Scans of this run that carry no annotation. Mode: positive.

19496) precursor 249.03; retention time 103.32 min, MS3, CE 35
- Large, above 50% of base peak: 172.9480
- Medium, 10-50%: 174.8626 114.9890
- Small, below 10%: 117.1153

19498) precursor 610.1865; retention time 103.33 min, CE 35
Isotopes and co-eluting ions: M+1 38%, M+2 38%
- Large, above 50% of base peak: 355.1743
- Medium, 10-50%: 267.1891
- Small, below 10%: 592.6202 591.6040 370.8502 281.2477 221.0285

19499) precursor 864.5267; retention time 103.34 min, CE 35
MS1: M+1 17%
- Large, above 50% of base peak: 847.3719
- Medium, 10-50%: 814.6368 743.3373 329.1912
- Small, below 10%: 845.4208 832.5422 829.4025 803.3757 796.9647 691.7296 655.2122 639.3892 637.1915 593.0780 565.7139 523.3453 506.9108 505.3051 477.6524 371.4031

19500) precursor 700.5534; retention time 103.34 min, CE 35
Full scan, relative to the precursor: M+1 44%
- Large, above 50% of base peak: 683.2581
- Medium, 10-50%: 667.8729 665.1795 651.2968 641.3989 633.7004 633.0563 597.3604 493.4338 432.8922 397.0507 395.4480 374.8049 359.2816 316.6667 279.1503 269.3173
- Small, below 10%: 535.1799 401.1378 361.2222 345.2794 281.2992

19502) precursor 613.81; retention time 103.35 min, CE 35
- Large, above 50% of base peak: 596.2649 357.0703
- Medium, 10-50%: 583.3766 582.3146 578.3062 577.4415 566.9748 564.2469 550.5023 533.4227 525.4265 505.1557 504.3143 479.1109 430.1464 359.1798 358.1343 355.9407 355.2415 351.2985 330.1522 223.1617

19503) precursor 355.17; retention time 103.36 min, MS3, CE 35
- Large, above 50% of base peak: 267.0592
- Small, below 10%: 339.0124 284.9177

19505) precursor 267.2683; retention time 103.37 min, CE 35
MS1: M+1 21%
- Large, above 50% of base peak: 249.2700
- Medium, 10-50%: 179.1325 151.0843 122.9991 109.0216 97.0007
- Small, below 10%: 193.1774 165.0725 137.1181 110.9140 94.9564 83.0535

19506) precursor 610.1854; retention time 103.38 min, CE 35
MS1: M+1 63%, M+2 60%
- Large, above 50% of base peak: 355.1729
- Medium, 10-50%: 267.0911
- Small, below 10%: 592.4870 591.4324 578.9604 561.4374 547.5132 489.1708 371.0447 281.1640

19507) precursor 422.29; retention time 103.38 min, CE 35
- Large, above 50% of base peak: 391.1670
- Medium, 10-50%: 405.3463 404.2539 389.9447 387.0361 372.9496 355.2648 337.1067 286.8525 285.2441 279.3112 265.2910 245.1481 195.0478 187.0161 156.9030
- Small, below 10%: 357.3318 319.8663 297.0635 281.1331 239.1374 154.9855

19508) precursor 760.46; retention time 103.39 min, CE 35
- Large, above 50% of base peak: 743.1833
- Medium, 10-50%: 639.4443 477.7213
- Small, below 10%: 743.8538 729.4745 711.3292 611.3513 605.6340 595.4807 568.0359 541.8619 534.4346 434.3385 377.1508 373.1147 298.8539 266.2352 262.1511 254.1699 225.0361

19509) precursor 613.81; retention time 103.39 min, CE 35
- Large, above 50% of base peak: 597.1200 596.2026 595.1043 564.1296 357.1987
- Medium, 10-50%: 582.2964 568.0206 546.5478 527.6981 467.5104 441.4084 439.2001 423.6582 419.2255 371.0836 358.0012 356.1541 355.0780 353.2789 282.0221 265.0868 253.0291

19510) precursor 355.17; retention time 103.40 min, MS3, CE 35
- Large, above 50% of base peak: 267.0532
- Small, below 10%: 339.0149 285.0219

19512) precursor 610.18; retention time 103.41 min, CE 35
- Large, above 50% of base peak: 355.1196
- Medium, 10-50%: 592.4254 591.4132 267.0702
- Small, below 10%: 550.5500 542.9870 477.6922 475.2618 379.4447 298.9124 251.1283

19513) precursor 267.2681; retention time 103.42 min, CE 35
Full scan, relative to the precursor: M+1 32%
- Large, above 50% of base peak: 249.1665
- Medium, 10-50%: 152.9778 137.0076 123.1403 109.0632 97.0700
- Small, below 10%: 239.1359 225.1116 193.0942 185.1229 179.1330 165.0854 151.1077 125.0735 111.0745 95.0132 82.9603

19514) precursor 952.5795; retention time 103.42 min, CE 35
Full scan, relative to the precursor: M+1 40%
- Large, above 50% of base peak: 935.4953 831.5136
- Medium, 10-50%: 933.7222 902.6038 884.5402 868.5253 743.2067 718.6954 699.2283 582.4977
- Small, below 10%: 936.7451 923.7317 908.0662 863.7631 856.6855 727.7369 578.1643 549.3608 432.9866 431.2452 352.9659 322.3821

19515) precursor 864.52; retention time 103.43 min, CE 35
- Large, above 50% of base peak: 847.3787 743.2674 355.0773
- Medium, 10-50%: 846.1799 832.2584 829.4183 796.9995 775.6425 751.6415 725.2816 695.2191 675.1560 639.5797 638.9249 611.5272 595.0868 505.6769 483.5707 477.4200 415.1191
- Small, below 10%: 489.3809 295.2628

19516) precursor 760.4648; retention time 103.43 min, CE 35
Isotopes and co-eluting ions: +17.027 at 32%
- Large, above 50% of base peak: 743.1573
- Medium, 10-50%: 639.2209
- Small, below 10%: 743.8917 741.7698 716.0603 699.5164 675.6314 655.1835 643.7184 611.1573 457.5450 418.8859 397.1439 394.7210 373.4584 313.0394

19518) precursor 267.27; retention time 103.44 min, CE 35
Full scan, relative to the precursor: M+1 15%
- Large, above 50% of base peak: 249.2647
- Medium, 10-50%: 193.1138 185.1009 150.9684 123.0518 109.0825 96.9665 94.9640
- Small, below 10%: 179.0345 173.0469 170.9233 165.0529 152.9272 137.0628 125.1427 111.0831 82.9821

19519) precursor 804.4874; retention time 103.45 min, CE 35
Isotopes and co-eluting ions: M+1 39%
- Large, above 50% of base peak: 787.3968
- Medium, 10-50%: 785.7912 683.0333 655.4400 417.1479 373.3671
- Small, below 10%: 786.7053 757.7785 737.4276 726.8771 699.6411 683.6543 681.2880 625.6277 623.0654 619.8115 567.7307 469.3706 375.2309 309.3663

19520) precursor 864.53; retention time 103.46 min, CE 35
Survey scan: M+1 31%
- Large, above 50% of base peak: 847.3431 743.3349
- Medium, 10-50%: 845.7619 832.7316 815.4697 814.6242 796.7496 507.5308 477.2568 355.0649
- Small, below 10%: 820.6517 779.0396 775.5237 731.6155 702.5441 699.7155 697.0521 678.4631 661.8059 574.9146 373.0334 295.3280

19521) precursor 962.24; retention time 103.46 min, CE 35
- Large, above 50% of base peak: 797.4008
- Medium, 10-50%: 924.5026 891.6063 880.8426 874.7201
- Small, below 10%: 466.6832

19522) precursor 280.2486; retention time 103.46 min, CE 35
- Large, above 50% of base peak: 249.0419
- Small, below 10%: 263.2890

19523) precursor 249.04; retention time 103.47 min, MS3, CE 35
- Large, above 50% of base peak: 172.9480
- Medium, 10-50%: 231.2180 175.0311 114.8549
- Small, below 10%: 132.9539

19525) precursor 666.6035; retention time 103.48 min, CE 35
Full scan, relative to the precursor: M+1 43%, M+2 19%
- Large, above 50% of base peak: 648.6932 634.7232 617.1310 599.2133
- Medium, 10-50%: 650.0521 635.5909 631.3875 619.1875 603.4578 588.2797 585.0451 571.1884 559.7726 552.8167 529.1953 435.3778 361.1484 341.2505 269.1400 267.2444 254.9638 251.0122

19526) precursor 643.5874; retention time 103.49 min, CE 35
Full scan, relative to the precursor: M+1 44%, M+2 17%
- Large, above 50% of base peak: 626.4161 625.3336 612.3657 594.1728
- Medium, 10-50%: 608.3964 607.6680 586.9813 580.3032 573.1411 565.1151 557.9505 548.7886 540.5995 520.5837 446.3222 434.2449 417.1785 374.2742 371.1847 327.1909 303.0119 297.1045

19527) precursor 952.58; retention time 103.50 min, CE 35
- Large, above 50% of base peak: 935.2958
- Medium, 10-50%: 936.1128 831.2319 666.5866
- Small, below 10%: 920.6492 917.2999 891.3385 881.4081 868.7929 833.6775 788.5991 752.5141 727.1808 701.4954 658.5344 615.5654 611.4253 530.2658 477.0878 431.3369 400.9932 329.0527

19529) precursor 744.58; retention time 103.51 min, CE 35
- Large, above 50% of base peak: 727.1483
- Medium, 10-50%: 727.8942 725.6319 713.4417 656.4125
- Small, below 10%: 709.7216 708.8488 699.2983 695.5287 694.8700 627.5771 613.3772 594.8660 535.5882 517.2928 476.8614 365.4125 323.2508 267.2062 243.2864

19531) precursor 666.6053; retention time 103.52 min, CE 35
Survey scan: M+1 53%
- Large, above 50% of base peak: 635.7415 635.0729 599.3561 561.2985 284.2515
- Medium, 10-50%: 647.6031 621.6124 610.7657 602.5200 598.5286 592.8196 585.6954 584.8430 548.7708 527.2480 521.4474 497.6814 481.6627 463.5657 416.8749 325.1633 235.2719

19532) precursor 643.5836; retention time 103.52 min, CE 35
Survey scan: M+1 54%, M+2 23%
- Large, above 50% of base peak: 612.5355 608.2642 594.3798 369.3475
- Medium, 10-50%: 626.5574 625.4696 579.5818 534.6205 456.2560 396.2281 384.2790 365.2905 342.3165 336.3017 335.2935 328.6995 316.2549 291.2482
- Small, below 10%: 573.2322 475.2850 461.1489 453.0754

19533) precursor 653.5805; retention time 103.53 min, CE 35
- Large, above 50% of base peak: 635.6681 634.8071 617.5419 481.1210 389.0621 369.2808
- Medium, 10-50%: 622.0666 608.3062 600.0497 582.9243 580.9617 535.5496 508.1454 475.5566 435.2537 425.5104 385.1733 319.1686 289.1153 265.2411 259.0063 245.2091

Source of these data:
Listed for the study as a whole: food metagenome, blank sample
Mass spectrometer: LTQ-FT (Thermo Fisher Scientific)
Run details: food: Lactic acid bacteria beverages; organism: food metagenome
Study: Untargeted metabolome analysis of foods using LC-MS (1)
